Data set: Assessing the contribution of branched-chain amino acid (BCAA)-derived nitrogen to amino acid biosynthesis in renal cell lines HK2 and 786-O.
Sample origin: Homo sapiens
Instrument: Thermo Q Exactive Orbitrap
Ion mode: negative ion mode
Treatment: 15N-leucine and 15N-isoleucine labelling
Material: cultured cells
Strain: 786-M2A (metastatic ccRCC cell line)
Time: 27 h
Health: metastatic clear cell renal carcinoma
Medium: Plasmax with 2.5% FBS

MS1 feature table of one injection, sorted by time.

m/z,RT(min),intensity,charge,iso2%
263.974,13.18,7.3e4,-,-
96.980,13.18,5.6e4,-,-
314.895,13.18,5.4e4,-,-
176.943,13.18,5.2e4,-,-
264.942,13.20,5.6e5,-,-
367.017,13.20,5.0e5,-,-
266.899,13.20,3.4e5,-,-
611.143,13.20,2.5e5,-,-
264.951,13.20,2.3e5,-,-
80.965,13.20,1.7e5,-,-
348.902,13.20,1.1e5,-,-
270.925,13.20,1.0e5,-,-
368.013,13.20,1.0e5,-,-
352.967,13.20,1.0e5,-,-
306.907,13.20,8.2e4,-,-
353.848,13.20,7.7e4,-,-
507.989,13.22,2.4e5,-,-
324.918,13.22,2.2e5,-,-
305.068,13.22,1.8e5,2,-
529.954,13.22,1.7e5,1,-
334.957,13.22,1.2e5,-,-
264.473,13.22,7.8e4,-,-
603.964,13.22,7.6e4,-,-
262.962,13.22,5.8e4,-,-
384.885,13.22,5.2e4,-,-
226.941,13.24,1.1e5,-,-
261.072,13.24,8.9e4,-,-
248.053,13.24,8.2e4,-,-
545.966,13.24,7.8e4,1,-
156.936,13.24,5.9e4,-,-
244.952,13.26,3.2e5,-,-
247.056,13.26,3.1e5,1,-
275.871,13.26,2.2e5,-,-
322.929,13.26,1.7e5,-,-
228.920,13.26,9.9e4,-,-
229.046,13.26,7.1e4,-,-
254.990,13.26,6.2e4,-,-
88.048,13.26,5.8e4,-,-
92.025,13.26,5.2e4,-,-
116.928,13.28,6.3e5,-,-
276.071,13.28,1.4e5,-,-
122.032,13.28,7.7e4,-,-
527.954,13.31,6.6e5,1,-
138.019,13.31,6.5e5,-,-
352.849,13.31,3.9e5,-,-
402.010,13.31,1.0e5,-,-
430.825,13.31,7.5e4,-,-
166.965,13.31,5.4e4,-,-
346.055,13.31,5.3e4,-,-
263.474,13.33,2.5e5,-,-
625.945,13.33,7.5e4,1,-
543.934,13.33,7.1e4,-,-
335.101,13.33,6.7e4,-,-
340.939,13.33,6.7e4,-,-
400.906,13.33,5.1e4,-,-
170.996,13.35,4.5e5,-,-
274.056,13.35,2.9e5,-,-
88.988,13.37,3.4e5,-,-
275.053,13.37,7.7e4,-,-
408.878,13.37,5.5e4,-,-
210.972,13.37,5.4e4,-,-
252.923,13.39,4.5e5,-,-
312.890,13.39,2.1e5,-,-
330.901,13.39,1.9e5,1,-
96.966,13.39,1.1e5,-,-
273.001,13.39,8.8e4,-,-
276.869,13.39,8.3e4,-,-
140.071,13.39,6.8e4,-,-
253.923,13.39,6.4e4,-,-
262.952,13.39,5.3e4,-,-
116.928,13.41,7.8e5,-,-
111.008,13.41,6.9e5,-,-
105.936,13.41,6.8e5,-,-
125.900,13.41,2.3e5,-,-
80.965,13.41,1.5e5,-,-
390.867,13.41,6.8e4,-,-
348.911,13.41,5.2e4,-,-
189.040,13.43,5.4e4,-,-
340.930,13.43,5.1e4,-,-
290.967,13.45,8.6e4,-,-
120.045,13.45,5.5e4,-,-
96.977,13.47,2.1e5,-,-
275.017,13.47,7.4e4,-,-
195.991,13.47,5.3e4,-,-
103.999,13.49,5.7e5,-,-
126.905,13.49,1.0e5,-,-
132.030,13.49,5.5e4,-,-
191.009,13.52,3.3e5,-,-
95.980,13.52,2.9e5,-,-
262.056,13.52,1.3e5,-,-
290.944,13.52,6.2e4,-,-
191.012,13.54,3.7e5,-,-
94.993,13.54,1.7e5,-,-
527.972,13.54,6.7e4,-,-
184.954,13.54,6.0e4,-,-
264.160,13.54,5.8e4,-,-
205.034,13.56,2.2e5,-,-
87.008,13.56,2.2e5,-,-
294.867,13.56,7.8e4,-,-
372.970,13.56,6.7e4,-,-
